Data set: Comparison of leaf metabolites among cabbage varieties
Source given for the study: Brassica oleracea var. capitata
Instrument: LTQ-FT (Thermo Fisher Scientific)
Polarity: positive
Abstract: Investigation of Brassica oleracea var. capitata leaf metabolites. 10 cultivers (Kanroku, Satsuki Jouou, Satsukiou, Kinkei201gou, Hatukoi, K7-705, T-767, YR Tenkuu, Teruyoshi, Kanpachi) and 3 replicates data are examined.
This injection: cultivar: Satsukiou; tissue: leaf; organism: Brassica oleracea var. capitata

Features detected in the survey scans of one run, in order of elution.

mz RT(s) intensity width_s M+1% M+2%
310.113 517 1.9e4 8 - -
906.929 517 1.8e4 56 - -
224.185 517 1.2e4 43 - -
324.207 519 1.1e4 36 - -
381.035 521 1.5e4 19 - -
1218.774 521 8.7e3 18 - -
1102.621 521 7.0e3 60 - -
207.159 521 6.7e3 17 - -
309.094 521 5.7e3 27 - -
811.918 523 2.3e4 101 - -
409.019 526 2.1e4 9 - -
266.235 526 6.3e3 21 - -
360.150 527 1.1e4 38 - -
610.295 529 6.5e3 17 - -
377.067 531 9.3e3 31 - -
539.622 533 1.1e4 16 - -
1495.829 533 1.1e4 15 - -
230.990 533 1.1e4 9 - -
382.029 533 1.0e4 24 - -
381.035 535 1.8e4 31 - -
819.415 535 5.9e3 9 - -
308.084 535 5.0e3 21 - -
1118.764 535 5.0e3 18 - -
308.091 537 3.7e4 31 - -
249.206 537 1.8e4 24 - -
441.066 537 9.0e3 18 - -
224.186 537 8.2e3 18 - -
198.185 540 1.1e4 54 - -
469.353 542 1.4e4 25 - -
159.113 542 6.3e3 11 - -
266.228 542 6.3e3 55 - -
611.262 544 3.8e3 16 - -
377.068 548 1.6e4 21 - -
1119.647 548 6.5e3 58 - -
266.232 550 3.7e4 55 16 -
610.295 550 8.5e3 16 - -
329.006 550 7.2e3 14 - -
834.909 552 6.5e3 16 - -
382.029 555 1.1e4 33 - -
324.207 555 9.0e3 29 - -
612.288 555 6.8e3 53 - -
810.452 555 5.8e3 56 - -
1121.728 555 5.6e3 37 - -
198.185 557 8.8e3 8 - -
1140.653 557 6.6e3 23 - -
811.440 557 4.5e3 35 - -
641.269 560 9.3e3 26 - -
811.879 560 3.5e3 16 - -
236.184 564 3.0e4 72 - -
249.206 564 1.7e4 20 - -
381.035 564 1.5e4 24 - -
171.076 564 1.4e4 22 - -
269.811 564 9.1e3 55 - -
539.619 566 9.5e3 70 - -
359.743 566 8.4e3 38 - -
223.446 566 5.3e3 13 - -
1123.676 569 1.3e4 78 70 -
391.284 569 1.2e4 99 - -
224.185 569 1.1e4 55 - -
171.076 573 1.4e4 13 - -
610.211 573 1.0e4 62 - -
259.092 573 7.9e3 11 - -
223.443 573 5.9e3 20 - -
235.172 578 4.3e3 20 - -
470.356 579 1.1e4 46 - -
812.419 579 7.3e3 19 - -
610.305 579 5.8e3 52 - -
207.159 579 5.7e3 34 - -
469.339 579 4.8e3 22 - -
469.347 579 4.0e3 29 - -
641.270 583 9.8e3 30 - -
324.207 585 9.7e3 32 - -
613.210 585 4.4e3 22 - -
1146.752 587 1.4e4 50 70 -
381.035 587 1.3e4 25 - -
359.752 587 9.0e3 34 - -
359.743 587 6.3e3 15 - -
198.185 589 1.4e4 16 - -
551.852 591 1.4e4 22 - -
541.281 591 1.3e4 11 - -
1102.621 591 5.5e3 22 - -
195.087 596 8.6e3 90 - -
811.901 596 7.8e3 23 - -
469.353 598 3.0e4 54 - -
612.207 598 1.5e4 63 - -
1495.835 600 1.5e4 40 - -
1101.735 600 8.7e3 24 - -
753.065 600 6.4e3 25 - -
251.069 602 2.7e4 5 - -
249.206 602 2.2e4 9 - -
626.278 602 7.5e3 14 - -
360.041 603 2.1e4 8 - -
1118.645 603 9.7e3 103 - -
171.076 605 1.8e4 10 - -
437.969 610 2.3e4 16 - -
234.060 612 1.4e4 8 - -
438.980 613 4.2e4 17 - -
230.990 613 1.9e4 15 - -
193.034 613 1.6e4 7 - -
171.076 613 1.5e4 13 - -
382.029 613 1.4e4 36 - -
801.307 613 1.1e4 19 - -
309.997 613 9.1e3 15 - -
234.061 615 2.5e4 10 - -
601.046 615 2.1e4 11 - -
409.015 615 1.8e4 20 - -
249.206 615 1.6e4 58 - -
786.142 615 1.4e4 9 - -
385.061 615 1.1e4 11 - -
409.008 615 1.1e4 15 - -
391.284 615 9.6e3 21 - -
423.017 615 8.4e3 11 - -
1119.648 615 7.1e3 36 - -
210.060 617 4.3e4 16 - -
210.058 617 3.8e4 15 - -
402.083 617 2.0e4 13 - -
631.007 617 1.8e4 13 - -
402.077 617 1.5e4 13 - -
599.057 617 1.4e4 13 - -
324.207 617 9.8e3 18 - -
437.960 617 9.8e3 17 - -
210.062 619 2.8e4 15 - -
619.056 619 1.1e4 15 - -
308.000 619 8.3e3 18 - -
1102.622 619 7.4e3 30 - -
402.093 619 6.4e3 15 - -
235.182 620 2.0e4 10 - -
1104.706 620 7.1e3 48 - -
906.878 620 5.3e3 8 - -
906.428 625 1.6e4 26 116 -
198.185 625 9.8e3 18 - -
541.280 627 8.2e3 41 - -
281.008 627 6.8e3 10 - -
381.026 629 4.5e3 39 - -
266.232 631 3.1e4 104 - -
469.353 631 2.2e4 8 - -
324.207 631 9.4e3 26 - -
359.750 633 8.4e3 23 - -
269.811 633 7.1e3 13 - -
381.035 635 1.5e4 19 - -
223.439 635 5.8e3 24 - -
1121.731 638 6.9e3 38 - -
540.946 640 2.2e4 46 - -
143.118 640 5.4e3 21 - -
1147.756 642 1.3e4 73 - -
382.029 642 1.2e4 22 - -
539.629 642 8.1e3 17 - -
611.214 642 7.8e3 11 - -
818.395 642 6.1e3 27 - -
609.233 642 5.0e3 44 - -
751.067 644 6.1e3 8 - -
812.415 646 6.9e3 22 - -
1101.765 646 5.1e3 39 - -
469.347 646 5.1e3 20 - -
171.076 648 3.8e4 11 - -
198.185 648 1.0e4 15 - -
339.103 648 4.8e3 13 - -
610.188 648 4.7e3 9 - -
259.090 651 1.7e4 10 - -
381.035 651 1.6e4 27 - -
818.412 651 1.6e4 82 - -
1123.677 651 1.4e4 72 - -
259.088 651 1.3e4 9 - -
171.074 651 1.2e4 13 - -
811.877 651 4.9e3 33 - -
551.351 655 1.5e4 11 - -
308.000 655 9.3e3 47 - -
811.439 655 6.8e3 41 - -
249.201 655 4.8e3 42 - -
382.029 657 9.8e3 11 - -
1120.727 659 2.3e4 83 - -
540.592 659 3.6e3 32 - -
612.208 661 2.0e4 80 - -
215.849 661 6.7e3 15 - -
610.305 661 4.8e3 76 - -
539.622 663 9.7e3 68 - -
810.453 663 5.6e3 83 55 -
282.279 663 5.5e3 28 - -
198.185 666 9.5e3 9 - -
236.184 669 2.1e4 13 - -
834.908 669 9.0e3 13 - -
223.439 669 8.0e3 13 - -
359.753 669 8.0e3 31 - -
379.029 669 6.8e3 38 - -
469.353 671 3.9e4 56 44 -
641.270 671 1.0e4 74 - -
391.284 671 8.7e3 29 - -
308.269 671 5.9e3 15 - -
381.035 673 1.3e4 8 - -
224.185 673 1.1e4 13 - -
612.288 673 6.1e3 62 - -
1118.763 673 4.3e3 19 - -
382.029 674 1.1e4 60 - -
613.134 674 7.3e3 16 - -
611.276 674 4.6e3 10 - -
391.284 676 9.9e3 9 - -
308.081 676 9.0e3 14 - -
267.236 676 6.5e3 11 - -
810.954 676 5.7e3 26 - -
307.081 678 2.5e4 21 - -
